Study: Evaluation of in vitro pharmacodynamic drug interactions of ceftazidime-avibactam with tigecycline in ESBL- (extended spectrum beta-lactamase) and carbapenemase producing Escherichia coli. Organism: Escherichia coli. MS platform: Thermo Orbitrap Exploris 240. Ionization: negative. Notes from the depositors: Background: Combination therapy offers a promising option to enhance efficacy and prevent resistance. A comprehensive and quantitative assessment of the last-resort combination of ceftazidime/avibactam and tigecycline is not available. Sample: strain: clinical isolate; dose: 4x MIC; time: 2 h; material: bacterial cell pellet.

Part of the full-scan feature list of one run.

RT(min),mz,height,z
9.28,202.026,1.2e5,-
9.28,148.970,4.7e4,-
9.29,136.863,1.0e5,-
9.29,234.976,8.9e4,-
9.30,61.018,2.1e6,-
9.32,218.007,6.7e4,-
9.32,121.944,5.9e4,-
9.33,132.868,3.5e5,-
9.33,91.030,6.6e4,-
9.34,61.018,2.1e6,-
9.34,119.947,1.8e5,-
9.34,180.924,8.3e4,-
9.34,141.039,7.8e4,-
9.35,142.975,4.9e4,-
9.36,89.024,4.0e5,-
9.40,141.041,6.2e4,-
9.42,142.020,4.9e5,1
9.42,320.048,7.9e4,-
9.42,140.994,6.9e4,-
9.44,61.018,2.1e6,-
9.44,132.868,3.6e5,-
9.44,73.030,3.6e5,-
9.44,215.033,5.4e4,-
9.45,201.026,1.1e6,-
9.46,173.004,5.0e4,-
9.47,125.901,7.0e4,-
9.49,61.018,1.9e6,-
9.49,156.991,7.6e5,-
9.50,73.030,3.8e5,-
9.50,134.865,2.0e5,-
9.51,83.025,3.2e5,-
9.52,61.018,2.1e6,-
9.53,187.010,5.0e4,-
9.57,73.030,3.7e5,-
9.58,116.973,1.1e5,-
9.60,344.041,5.8e4,-
9.61,61.018,2.0e6,-
9.61,187.098,6.7e5,1
9.63,158.939,3.3e5,-
9.67,132.868,3.4e5,-
9.68,61.018,1.9e6,-
9.69,168.836,9.5e4,-
9.70,217.003,8.8e5,-
9.72,60.020,5.0e4,-
9.73,61.018,2.1e6,-
9.73,170.833,1.4e5,1
9.74,132.868,3.3e5,-
9.75,116.973,1.0e5,-
9.76,61.018,2.1e6,-
9.76,179.038,1.4e5,-
9.83,155.002,3.3e5,-
9.83,77.029,2.4e5,-
9.88,61.018,1.9e6,-
9.88,155.002,3.7e5,-
9.94,146.966,1.8e6,-
9.96,61.018,1.9e6,-
9.97,116.973,9.2e4,-
9.99,83.025,3.1e5,-
9.99,61.021,5.9e4,-
10.00,73.030,3.8e5,-
10.02,132.868,3.2e5,-
10.02,125.043,7.8e4,-
10.03,146.966,1.7e6,-
10.04,130.992,1.1e5,-
10.04,284.137,7.3e4,-
10.05,179.056,5.2e4,-
10.06,127.001,3.3e5,-
10.06,179.038,1.4e5,-
10.09,132.868,3.6e5,-
10.10,61.018,2.0e6,-
10.10,116.929,3.2e5,-
10.10,60.020,5.1e4,-
10.11,61.995,5.3e4,-
10.13,136.863,9.3e4,-
10.15,61.018,2.0e6,-
10.15,89.024,3.8e5,-
10.18,154.948,5.9e4,-
10.19,146.966,1.7e6,-
10.21,134.895,3.3e5,-
10.22,61.018,2.0e6,-
10.22,145.051,4.8e4,-
10.23,108.043,4.3e5,-
10.24,146.966,1.7e6,-
10.24,190.046,7.2e4,-
10.25,193.020,9.0e4,-
10.26,155.002,3.9e5,-
10.26,106.041,8.6e4,-
10.33,61.018,2.0e6,-
10.34,73.030,4.1e5,-
10.41,146.966,1.6e6,-
10.41,155.002,4.3e5,-
10.43,61.018,2.1e6,-
10.44,83.025,3.6e5,-
10.44,106.041,1.5e5,-
10.44,60.020,7.9e4,-
10.48,127.001,2.5e5,-
10.48,136.863,8.3e4,-
10.48,61.982,5.2e4,-
10.49,61.018,2.0e6,-
10.49,132.868,2.7e5,-
10.50,146.966,1.5e6,-
10.50,61.988,1.5e5,-
10.51,256.130,7.2e4,-
10.52,89.024,3.6e5,-
10.52,131.035,2.6e5,-
10.54,132.868,3.1e5,-
10.55,131.035,3.7e5,-
10.56,116.929,4.6e5,-
10.56,158.939,3.6e5,-
10.57,155.002,4.1e5,-
10.57,173.082,2.0e5,1
10.60,61.021,5.9e4,-
10.64,116.929,4.9e5,-
10.64,136.863,7.7e4,-
10.67,146.966,1.6e6,-
10.68,245.114,5.2e4,-
10.71,61.018,2.0e6,-
10.72,155.002,4.5e5,-
10.73,116.929,5.3e5,-
10.73,136.892,2.8e5,-
10.77,132.868,2.9e5,-
10.77,119.017,2.1e5,-
10.82,83.025,3.3e5,-
10.82,60.020,5.4e4,-
10.83,61.018,2.0e6,-
10.84,132.868,2.9e5,-
10.86,83.025,3.0e5,-
10.86,91.030,7.1e4,-
10.87,61.018,2.1e6,-
10.87,116.929,6.4e5,-
10.90,61.018,2.0e6,-
10.91,61.018,2.0e6,-
10.93,116.929,6.5e5,-
10.94,155.002,4.8e5,-
10.94,89.024,3.8e5,-
10.94,131.035,3.0e5,-
10.94,61.020,5.8e4,-
10.95,158.939,4.6e5,-
10.97,116.929,6.9e5,-
10.97,73.030,4.3e5,-
10.97,245.114,2.3e5,1
10.98,131.035,3.0e5,1
10.98,61.021,5.8e4,-
10.99,136.892,3.7e5,-
10.99,83.025,3.5e5,-
10.99,179.038,1.5e5,-
10.99,288.120,4.6e4,-
10.99,202.988,4.6e4,-
11.02,61.018,2.1e6,-
11.03,83.025,3.6e5,-
11.03,249.055,5.3e4,-
11.04,116.929,7.1e5,-
11.07,146.966,1.5e6,-
11.08,132.868,3.2e5,-
11.09,73.030,4.1e5,-
11.11,60.020,5.5e4,-
11.11,61.982,4.9e4,-
11.13,61.018,2.1e6,-
11.13,179.038,1.5e5,-
11.14,158.939,4.7e5,-
11.14,159.939,6.2e4,-
11.15,136.892,4.1e5,-
11.21,136.863,9.6e4,-
11.22,83.025,3.5e5,-
11.22,132.868,3.4e5,-
11.22,179.038,1.6e5,-
11.23,146.966,1.4e6,-
11.23,156.991,5.0e5,-
11.23,158.939,4.8e5,-
11.25,356.172,8.4e4,-
11.26,61.018,2.1e6,-
11.26,135.895,1.7e5,-
11.28,344.033,7.2e4,-
11.29,306.077,1.6e6,1
11.29,346.056,3.6e5,-
11.29,328.059,1.3e5,1
11.29,61.021,5.9e4,-
11.31,179.038,1.5e5,-
11.31,159.066,6.0e4,-
11.33,136.863,9.3e4,-
11.35,61.018,1.9e6,-
11.35,132.868,3.6e5,-
11.36,155.002,5.1e5,-
11.36,134.866,1.2e5,-
11.36,304.979,1.1e5,-
11.39,116.929,9.1e5,-
11.39,158.939,4.7e5,-
11.39,179.038,1.5e5,-
11.42,156.991,5.2e5,-
11.42,136.892,4.6e5,-
11.42,132.868,3.0e5,-
11.42,136.863,8.1e4,-
11.43,61.018,2.0e6,-
11.43,83.025,3.6e5,-
11.46,134.895,1.4e6,-
11.47,116.929,9.0e5,-
11.47,662.102,2.3e5,1
11.47,540.054,9.3e4,1
11.48,61.021,5.8e4,-
11.51,179.038,1.6e5,-
11.52,135.895,2.0e5,-
11.52,403.556,1.9e5,2
11.52,160.083,1.2e5,-
11.53,194.906,2.2e6,-
11.53,134.895,1.9e6,-
11.53,151.063,1.2e6,-
11.53,236.953,8.2e5,-
11.53,146.046,1.7e5,-
11.53,192.912,1.2e5,-
11.53,132.900,9.3e4,-
11.53,236.040,8.6e4,-
11.53,133.052,6.8e4,-
11.53,137.892,6.7e4,-
11.53,150.059,5.1e4,-
11.55,161.914,8.0e4,-
11.55,173.045,6.8e4,-
11.56,136.892,5.7e5,-
11.56,195.906,3.3e5,1
11.59,83.025,3.7e5,-
11.60,61.018,2.0e6,-
11.61,155.002,5.3e5,-
11.62,61.018,2.1e6,-
11.64,73.030,4.2e5,-
11.66,146.966,1.3e6,-
11.66,116.929,9.4e5,-
11.67,136.892,4.6e5,-
11.67,136.044,2.4e5,-
11.70,155.002,5.4e5,-
11.74,231.099,1.1e5,-
11.75,136.892,4.3e5,-
11.75,323.029,6.2e4,-
11.76,257.078,2.2e5,1
11.76,179.038,1.6e5,-
11.77,91.030,8.1e4,-
11.79,61.018,2.0e6,-
11.82,61.018,2.1e6,-
11.83,60.020,4.9e4,-
11.83,188.057,4.8e4,-
11.85,61.020,7.6e4,-
11.86,134.895,1.3e6,-
11.87,276.023,5.9e4,-
11.88,117.019,5.7e5,-
11.89,145.051,1.7e5,1
11.89,61.995,5.0e4,-
11.90,155.002,5.5e5,-
11.90,174.041,7.2e4,-
11.93,61.018,2.0e6,-
11.94,134.895,1.2e6,-
11.94,136.892,3.3e5,-
11.95,146.966,1.4e6,-
11.97,99.009,5.7e5,-
11.98,221.004,6.5e4,-
12.00,61.018,2.1e6,-
12.00,216.945,1.3e6,1
12.00,257.028,3.9e5,1
12.00,217.945,1.3e5,1
12.00,279.010,1.1e5,-
12.00,294.984,9.5e4,-
12.00,214.950,6.6e4,-
12.00,199.010,6.4e4,-
12.00,332.940,6.0e4,-
12.01,118.023,2.3e6,1
12.01,99.009,8.2e5,1
12.01,201.997,4.2e5,-
12.01,273.002,1.5e5,-
12.01,316.966,9.9e4,-
12.01,300.992,8.0e4,-
12.01,214.988,6.7e4,-
12.01,174.978,4.7e4,-
12.02,61.018,2.0e6,-
12.02,134.895,1.1e6,-
12.02,199.023,1.1e5,-
12.02,236.978,8.7e4,-
12.04,718.529,4.7e4,-
12.05,146.966,1.4e6,-
12.05,136.863,6.0e4,-
12.06,141.017,2.1e6,-
12.09,146.966,1.3e6,-
12.09,179.038,1.7e5,-
12.09,159.939,6.0e4,-
12.10,61.018,2.1e6,-
12.10,165.020,1.7e5,-
12.11,116.929,9.6e5,-
12.12,196.903,5.6e4,-
12.12,114.934,5.2e4,-
12.13,83.025,3.8e5,-
12.14,116.929,1.0e6,-
12.14,690.507,5.3e4,-
12.15,61.018,2.1e6,-
12.16,134.895,1.3e6,-
12.16,237.953,1.3e5,-
12.16,136.863,6.4e4,-
12.17,136.892,3.9e5,-
12.18,156.991,5.0e5,-
12.18,131.035,2.0e5,1
12.19,141.017,2.2e6,-
12.19,119.017,2.1e5,-
12.24,83.025,3.9e5,-
12.27,136.863,6.3e4,-
12.29,155.002,5.8e5,-
12.29,73.030,4.6e5,-
12.29,136.892,3.6e5,-
12.30,61.018,2.0e6,-
12.30,116.929,9.0e5,-
12.30,132.868,2.3e5,-
12.30,179.038,1.5e5,-
12.33,156.991,4.5e5,-
12.34,61.021,5.5e4,-
12.35,73.030,5.0e5,-
12.37,141.017,2.1e6,-
12.37,61.018,2.0e6,-
12.38,382.551,2.6e5,2
12.39,61.018,2.0e6,-
12.39,155.002,5.3e5,-
12.40,273.121,4.9e4,-
12.42,141.017,2.0e6,-
12.43,83.025,4.1e5,-
12.43,106.041,1.4e5,-
12.44,61.995,5.1e4,-
12.47,141.017,2.1e6,-
12.48,146.966,1.1e6,-
12.51,61.020,5.8e4,-
12.52,179.038,1.6e5,-
12.53,155.002,5.5e5,-
12.57,156.991,4.1e5,-
12.57,61.982,5.4e4,-
12.58,179.038,1.7e5,-
12.61,61.018,2.0e6,-
12.61,180.924,6.3e4,-
12.62,83.025,4.0e5,-
12.62,106.041,1.0e5,-
12.63,61.018,1.9e6,-
12.65,116.929,4.8e5,-
12.66,96.970,2.5e5,-
12.68,155.002,5.6e5,-
12.68,83.025,3.6e5,-
12.69,61.018,2.0e6,-
12.69,73.030,4.7e5,-
12.72,179.038,1.8e5,-
12.73,565.048,9.1e4,1
12.73,60.020,4.7e4,-
12.74,61.018,2.0e6,-
12.76,155.002,5.6e5,-
12.76,83.025,3.7e5,-
12.78,132.868,2.2e5,-
12.78,65.015,1.8e5,-
12.79,61.018,1.9e6,-
12.79,146.966,1.0e6,-
12.81,61.018,1.9e6,-
12.82,83.025,3.7e5,-
12.83,61.018,2.0e6,-
12.83,426.023,5.6e4,-
12.86,119.017,2.2e5,-
12.87,155.002,5.7e5,-
12.90,83.025,3.7e5,-
12.91,136.863,4.9e4,-
12.93,141.017,1.9e6,-
12.93,146.966,9.6e5,-
12.93,116.929,4.2e5,-
12.93,179.038,1.7e5,-
12.93,61.021,5.7e4,-
12.94,68.014,9.4e4,-
12.97,83.025,3.6e5,-
12.98,115.004,2.7e5,1
12.98,119.017,2.2e5,-
12.98,71.014,1.1e5,-
13.00,65.015,1.5e5,-
13.02,61.018,2.0e6,-
13.02,247.031,1.5e5,-
13.02,61.995,4.5e4,-
13.03,61.989,5.1e4,-
13.04,61.018,2.0e6,-
13.04,179.038,1.6e5,-
13.05,83.025,3.7e5,-
13.07,146.966,9.5e5,-
13.08,83.025,3.7e5,-
13.08,60.020,5.4e4,-
13.12,61.018,2.0e6,-
13.12,639.109,1.4e5,1
13.14,155.002,6.0e5,-
13.14,73.030,4.8e5,-
13.14,179.038,1.7e5,-
13.14,106.041,7.0e4,-
13.19,155.002,6.0e5,-
13.22,65.015,1.7e5,-
13.23,83.025,3.5e5,-
13.24,61.018,2.0e6,-
13.24,61.987,6.7e4,-
13.24,136.863,5.8e4,-
13.24,60.020,4.9e4,-
13.25,132.868,1.9e5,-
13.26,146.966,8.5e5,-
13.28,61.018,2.0e6,-
13.28,141.017,1.8e6,-
13.32,179.038,1.6e5,-
13.37,61.018,2.1e6,-
13.37,83.025,4.1e5,-
13.39,155.002,6.2e5,-
13.40,531.242,4.8e4,1
13.42,61.982,5.2e4,-
